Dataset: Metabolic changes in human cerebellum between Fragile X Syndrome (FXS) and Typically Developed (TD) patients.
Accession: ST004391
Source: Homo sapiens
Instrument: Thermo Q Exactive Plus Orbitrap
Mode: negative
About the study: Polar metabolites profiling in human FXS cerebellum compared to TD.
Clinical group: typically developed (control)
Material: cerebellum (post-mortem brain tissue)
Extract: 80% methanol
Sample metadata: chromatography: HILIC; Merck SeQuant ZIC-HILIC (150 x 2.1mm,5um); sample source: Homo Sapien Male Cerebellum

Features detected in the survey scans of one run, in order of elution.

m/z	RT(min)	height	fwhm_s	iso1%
318.109	7.94	6.9e4	12	19
405.125	7.94	4.4e4	9	14
228.990	7.96	1.1e5	13	-
215.039	7.96	1.1e5	16	-
130.055	7.96	6.4e4	6	-
139.983	7.96	5.7e4	16	-
436.165	7.96	4.7e4	16	-
664.119	7.96	3.7e4	10	34
247.963	7.98	1.9e5	10	-
472.121	7.98	3.5e4	10	-
353.090	7.98	3.5e4	15	-
137.035	7.98	3.2e4	7	-
411.189	7.98	3.0e4	15	-
163.976	7.98	2.9e4	9	-
442.168	7.99	3.7e4	13	-
370.147	7.99	3.4e4	13	-
253.131	7.99	3.2e4	11	-
449.119	7.99	3.0e4	13	-
299.088	8.01	2.1e5	13	-
88.042	8.01	1.6e5	11	-
88.066	8.01	6.5e4	9	-
97.027	8.01	5.7e4	11	-
785.412	8.01	5.0e4	10	-
181.027	8.01	3.2e4	13	-
376.136	8.01	2.9e4	10	-
111.044	8.01	2.8e4	28	-
341.052	8.01	1.5e5	12	4
231.985	8.01	3.5e4	19	-
247.972	8.01	2.9e4	10	-
131.058	8.03	1.8e5	11	-
147.029	8.03	1.6e5	33	-
392.202	8.03	1.6e5	9	11
226.048	8.03	1.1e5	11	-
168.017	8.03	8.4e4	16	-
88.043	8.03	7.7e4	10	-
448.121	8.03	7.2e4	9	-
78.958	8.03	7.0e4	10	-
206.030	8.03	5.7e4	29	-
299.030	8.03	5.3e4	7	-
264.966	8.03	4.8e4	21	-
523.271	8.03	4.8e4	10	-
214.044	8.03	3.6e4	13	-
88.047	8.03	3.5e4	7	-
110.999	8.03	3.3e4	6	-
341.150	8.03	1.5e5	16	-
654.341	8.03	8.5e4	10	24
649.305	8.03	6.5e4	10	33
317.052	8.03	3.1e4	13	-
140.939	8.05	1.1e5	13	-
242.080	8.05	9.1e4	10	-
472.179	8.05	7.9e4	13	17
262.105	8.05	7.7e4	10	-
165.034	8.05	7.2e4	7	-
230.987	8.05	6.3e4	13	9
304.079	8.05	5.6e4	9	-
187.108	8.05	4.8e4	16	-
275.030	8.05	4.4e4	7	-
152.995	8.05	4.4e4	9	-
203.992	8.05	3.8e4	13	-
205.960	8.05	3.2e4	6	-
187.965	8.05	3.0e4	10	-
164.071	8.05	3.0e4	6	-
319.091	8.05	2.8e4	13	-
540.217	8.06	4.2e4	12	15
406.099	8.06	3.1e4	9	-
302.101	8.08	1.2e5	11	9
342.152	8.08	8.1e4	8	27
163.061	8.08	6.3e4	9	-
161.970	8.08	4.8e4	10	-
125.000	8.08	4.3e4	10	-
113.047	8.08	4.1e4	9	-
261.979	8.08	4.1e4	15	-
203.982	8.08	3.8e4	13	-
173.045	8.08	3.3e4	22	-
259.105	8.10	2.1e5	22	12
179.055	8.10	1.2e5	57	-
71.013	8.10	9.8e4	54	-
374.032	8.10	5.6e4	11	19
93.000	8.10	3.2e4	20	-
183.102	8.10	3.0e4	13	-
367.106	8.11	3.2e4	17	-
103.998	8.13	9.5e4	245	-
274.078	8.13	8.7e4	10	-
247.039	8.13	3.2e4	14	-
219.991	8.13	3.0e4	6	-
463.121	8.13	2.8e4	6	-
357.152	8.15	1.5e5	6	15
145.053	8.15	6.6e4	9	-
125.017	8.15	5.7e4	10	-
230.039	8.15	4.6e4	5	-
359.194	8.15	4.6e4	11	16
311.008	8.15	4.5e4	7	-
97.028	8.15	3.6e4	7	-
164.115	8.15	3.6e4	14	-
109.076	8.15	2.9e4	13	-
355.136	8.15	2.9e4	6	-
402.165	8.15	1.1e5	7	16
294.029	8.15	1.1e5	10	-
385.147	8.15	7.0e4	8	20
314.088	8.15	5.5e4	5	-
487.179	8.15	3.4e4	7	-
245.089	8.17	1.4e5	23	-
381.111	8.17	1.1e5	7	12
253.988	8.17	9.7e4	9	-
277.059	8.17	8.5e4	6	-
143.034	8.17	4.7e4	40	-
277.974	8.17	3.7e4	10	-
478.121	8.17	3.4e4	4	-
118.932	8.17	3.0e4	13	-
191.986	8.17	3.0e4	7	-
202.083	8.20	2.6e5	17	-
313.113	8.20	2.0e5	6	14
132.922	8.20	9.3e4	7	-
291.131	8.20	8.2e4	7	-
208.985	8.20	8.0e4	7	-
331.024	8.20	7.8e4	6	-
336.097	8.20	7.7e4	8	10
124.000	8.20	6.8e4	16	-
183.986	8.20	5.5e4	10	-
161.913	8.20	4.8e4	10	-
355.003	8.20	4.7e4	4	-
356.150	8.20	4.1e4	7	-
112.039	8.20	4.0e4	99	-
145.004	8.20	3.7e4	13	-
98.938	8.20	2.9e4	7	-
301.998	8.20	5.7e4	7	-
302.009	8.20	5.3e4	8	-
329.087	8.20	5.2e4	6	-
493.121	8.20	5.0e4	7	39
167.043	8.22	2.5e5	20	-
319.079	8.22	2.0e5	14	12
146.058	8.22	1.7e5	16	-
143.915	8.22	1.6e5	51	-
191.019	8.22	1.4e5	43	-
101.933	8.22	8.4e4	10	-
294.977	8.22	8.1e4	9	-
436.113	8.22	7.7e4	9	-
308.033	8.22	7.6e4	9	-
343.093	8.22	7.0e4	7	-
356.051	8.22	6.4e4	11	-
318.004	8.22	6.0e4	7	-
304.071	8.22	5.5e4	7	-
195.905	8.22	4.8e4	10	-
245.987	8.22	4.6e4	4	-
382.551	8.22	3.9e4	11	-
214.965	8.22	3.1e4	16	-
122.032	8.22	3.1e4	36	-
199.097	8.22	2.8e4	11	-
364.092	8.23	1.5e5	7	-
337.089	8.23	1.3e5	14	18
472.065	8.23	7.0e4	9	25
460.110	8.23	3.0e4	12	-
173.008	8.24	2.0e5	17	-
142.998	8.24	1.7e5	19	-
335.096	8.24	9.2e4	20	-
218.992	8.24	9.2e4	14	-
451.011	8.24	7.6e4	13	25
320.066	8.24	7.2e4	13	-
347.051	8.24	4.8e4	10	-
224.932	8.24	4.8e4	16	-
166.022	8.24	4.0e4	36	-
97.039	8.24	3.9e4	38	-
220.987	8.24	3.4e4	11	-
262.972	8.24	3.3e4	11	-
139.006	8.24	3.1e4	9	-
183.138	8.24	3.1e4	27	-
255.932	8.24	3.1e4	25	-
270.077	8.25	1.0e5	12	-
365.136	8.25	5.5e4	14	-
471.071	8.25	5.3e4	9	-
87.044	8.27	1.4e5	217	-
576.954	8.27	6.6e4	10	-
431.952	8.27	6.4e4	12	-
327.098	8.27	5.6e4	6	-
370.104	8.27	4.6e4	14	-
241.917	8.27	2.9e4	17	-
275.951	8.27	2.3e5	12	19
236.005	8.27	1.6e5	17	-
298.024	8.27	1.3e5	10	10
341.073	8.27	4.4e4	12	-
358.047	8.27	3.1e4	13	-
190.035	8.29	1.0e5	19	-
167.996	8.29	9.4e4	10	-
149.986	8.29	7.0e4	10	-
112.987	8.29	5.5e4	12	-
155.070	8.29	3.5e4	27	-
439.055	8.29	3.5e4	16	-
91.021	8.32	2.5e5	26	-
79.956	8.32	2.5e5	13	-
125.006	8.32	1.8e5	13	-
499.052	8.32	1.7e5	9	10
291.953	8.32	1.4e5	17	-
429.957	8.32	1.3e5	10	-
521.034	8.32	1.1e5	9	-
99.008	8.32	8.6e4	37	-
132.048	8.32	7.7e4	17	-
273.000	8.32	7.2e4	15	-
367.052	8.32	6.7e4	7	-
359.043	8.32	5.9e4	6	15
189.003	8.32	5.2e4	9	-
253.002	8.32	4.4e4	10	-
145.079	8.32	4.3e4	7	-
102.018	8.32	4.1e4	9	-
183.967	8.32	4.0e4	17	-
646.049	8.32	3.8e4	9	-
257.940	8.32	3.7e4	13	-
333.035	8.32	3.6e4	14	-
169.086	8.32	3.4e4	30	-
379.069	8.32	2.8e4	7	-
256.940	8.32	2.4e5	12	-
371.083	8.32	1.7e5	10	17
242.151	8.32	9.7e4	17	17
343.082	8.32	7.2e4	12	22
325.996	8.32	3.0e4	14	-
592.928	8.32	2.9e4	13	-
146.024	8.34	2.4e5	20	-
129.018	8.34	2.2e5	37	-
115.039	8.34	1.9e5	175	-
290.945	8.34	1.7e5	15	-
272.956	8.34	1.3e5	12	5
662.103	8.34	1.2e5	14	23
125.003	8.34	1.2e5	12	-
238.020	8.34	1.1e5	9	-
145.055	8.34	9.3e4	7	-
111.008	8.34	8.9e4	14	-
540.054	8.34	8.4e4	14	21
430.955	8.34	6.6e4	11	-
624.067	8.34	5.7e4	9	-
276.948	8.34	5.6e4	12	-
83.013	8.34	5.5e4	19	-
226.996	8.34	5.0e4	23	-
123.961	8.34	4.4e4	6	-
335.943	8.34	4.3e4	15	-
137.060	8.34	3.5e4	26	-
578.949	8.34	3.5e4	12	17
537.008	8.34	3.4e4	10	-
322.022	8.34	3.3e4	12	-
94.029	8.34	3.1e4	32	-
220.178	8.34	2.8e4	7	-
257.078	8.35	8.7e4	12	9
554.972	8.35	3.3e4	10	-
286.978	8.36	1.5e5	16	-
309.110	8.36	8.9e4	20	-
305.063	8.36	4.4e4	16	-
119.975	8.36	3.4e4	16	-
543.017	8.36	3.2e4	12	-
109.040	8.39	2.3e5	30	-
132.056	8.39	1.6e5	9	-
204.976	8.39	1.4e5	16	-
205.922	8.39	7.8e4	16	-
91.029	8.39	7.8e4	10	-
136.051	8.39	7.5e4	9	-
272.935	8.39	4.9e4	17	-
418.001	8.39	4.2e4	14	-
288.930	8.39	3.5e4	7	-
137.035	8.39	3.3e4	16	-
323.074	8.39	3.3e4	13	-
400.103	8.39	2.8e4	9	-
466.124	8.39	2.5e5	9	17
273.943	8.39	1.0e5	22	-
317.993	8.39	9.3e4	8	12
270.158	8.39	5.2e4	13	-
113.034	8.41	2.1e5	17	-
154.061	8.41	1.9e5	19	-
114.019	8.41	1.4e5	17	-
275.089	8.41	1.2e5	10	-
313.071	8.41	9.4e4	7	-
285.073	8.41	6.7e4	12	10
96.976	8.41	5.1e4	42	-
206.971	8.41	4.7e4	16	-
277.974	8.41	3.4e4	9	-
375.014	8.41	3.2e4	6	-
225.061	8.44	1.1e5	18	-
278.043	8.44	8.8e4	7	-
208.985	8.44	8.8e4	10	-
168.970	8.44	8.3e4	10	-
163.999	8.44	5.7e4	20	-
186.981	8.44	5.4e4	10	-
230.971	8.44	4.8e4	9	-
441.035	8.44	4.4e4	8	17
270.979	8.44	3.8e4	9	-
263.925	8.44	3.5e4	8	-
108.933	8.44	3.4e4	13	-
110.999	8.44	3.2e4	23	-
249.055	8.44	3.2e4	11	-
80.964	8.46	2.5e5	10	-
341.109	8.46	1.6e5	16	19
150.066	8.46	5.2e4	10	-
118.932	8.46	4.6e4	20	-
299.098	8.46	4.2e4	10	-
126.030	8.46	3.7e4	29	-
109.076	8.46	2.8e4	20	-
256.130	8.47	4.0e4	6	-
83.024	8.49	1.4e5	14	-
76.969	8.49	9.6e4	303	-
153.027	8.49	8.0e4	10	-
188.047	8.49	7.6e4	6	-
163.062	8.49	7.5e4	4	-
92.024	8.49	7.4e4	4	-
134.035	8.49	6.1e4	4	-
186.078	8.49	5.7e4	6	-
153.091	8.49	5.6e4	202	-
82.028	8.49	5.4e4	16	-
122.035	8.49	5.3e4	4	-
162.048	8.49	5.3e4	13	-
95.024	8.49	5.1e4	29	-
105.045	8.49	4.7e4	4	-
459.045	8.49	4.6e4	13	-
335.053	8.49	3.5e4	7	-
168.049	8.49	3.2e4	17	-
239.871	8.49	6.0e4	17	-
146.024	8.51	2.1e5	6	-
240.871	8.51	1.6e5	17	-
234.872	8.51	1.1e5	19	-
188.063	8.51	8.4e4	9	-
312.937	8.51	5.7e4	13	-
134.922	8.51	4.7e4	22	-
682.129	8.51	4.4e4	15	23
273.034	8.51	4.0e4	9	-
237.871	8.53	1.0e5	17	-
210.038	8.53	8.7e4	9	-
404.105	8.53	7.2e4	14	12
236.870	8.53	6.6e4	16	-
146.965	8.53	6.6e4	9	-
99.044	8.53	5.8e4	26	-
80.010	8.53	5.0e4	15	-
226.012	8.53	3.5e4	9	-
260.971	8.53	3.2e4	13	-
144.974	8.53	3.0e4	9	-
93.000	8.53	2.9e4	9	-
170.045	8.56	2.4e5	13	7
296.942	8.56	7.2e4	16	-
116.958	8.56	5.1e4	26	-
189.053	8.56	5.0e4	15	-
189.012	8.56	3.9e4	6	-
262.105	8.56	3.4e4	10	-
164.115	8.56	3.3e4	25	-
166.022	8.56	2.9e4	20	-
90.932	8.58	2.2e5	56	-
238.870	8.58	1.3e5	16	-
231.059	8.58	7.4e4	4	-
149.060	8.58	4.9e4	25	-
196.903	8.58	3.5e4	17	-
272.884	8.58	3.3e4	19	-
242.873	8.59	6.4e4	17	-
282.066	8.59	3.3e4	16	-
195.905	8.61	1.5e5	19	-
328.059	8.61	1.2e5	9	-
285.988	8.61	1.0e5	13	-
123.044	8.61	1.0e5	217	-
260.982	8.61	9.2e4	11	-
161.913	8.61	7.6e4	20	-
264.998	8.61	6.0e4	10	-
131.060	8.61	5.2e4	50	-
225.099	8.61	3.9e4	9	-
213.149	8.61	3.6e4	13	-
179.960	8.61	3.4e4	10	-
126.055	8.61	3.3e4	17	-
172.142	8.61	3.2e4	15	-
273.071	8.61	3.7e4	6	-
344.033	8.61	3.2e4	10	-
204.051	8.63	2.6e5	10	-
200.056	8.63	2.6e5	10	-
130.050	8.63	1.8e5	4	-
261.073	8.63	1.6e5	7	-
141.959	8.63	1.4e5	9	-
203.960	8.63	1.3e5	7	-
177.965	8.63	8.3e4	13	-
302.073	8.63	8.1e4	9	14
192.911	8.63	7.2e4	15	-
243.062	8.63	7.2e4	9	-
152.534	8.63	6.6e4	13	-
166.028	8.63	6.4e4	9	-
286.061	8.63	5.7e4	12	-
308.082	8.63	5.5e4	12	-
289.980	8.63	4.7e4	13	-
78.957	8.63	4.4e4	6	-
132.922	8.63	3.9e4	10	-
231.023	8.63	3.3e4	7	-
363.992	8.63	3.2e4	10	-
285.964	8.63	3.0e4	6	-
254.078	8.64	1.4e5	10	-
325.991	8.64	7.4e4	8	18
354.004	8.64	5.6e4	7	20
236.068	8.64	5.2e4	7	-
403.112	8.64	2.9e4	6	-
146.024	8.65	2.4e5	13	-
99.925	8.65	1.7e5	39	-
159.970	8.65	1.3e5	9	-
216.853	8.65	9.5e4	12	-
171.006	8.65	9.3e4	10	-
170.996	8.65	7.7e4	14	-
101.933	8.65	6.3e4	9	-
361.997	8.65	6.1e4	10	-
287.993	8.65	6.0e4	7	-
199.986	8.65	5.6e4	7	-
509.050	8.65	4.4e4	10	-
599.195	8.65	4.4e4	10	-
315.972	8.65	3.8e4	11	-
338.074	8.65	3.4e4	4	-
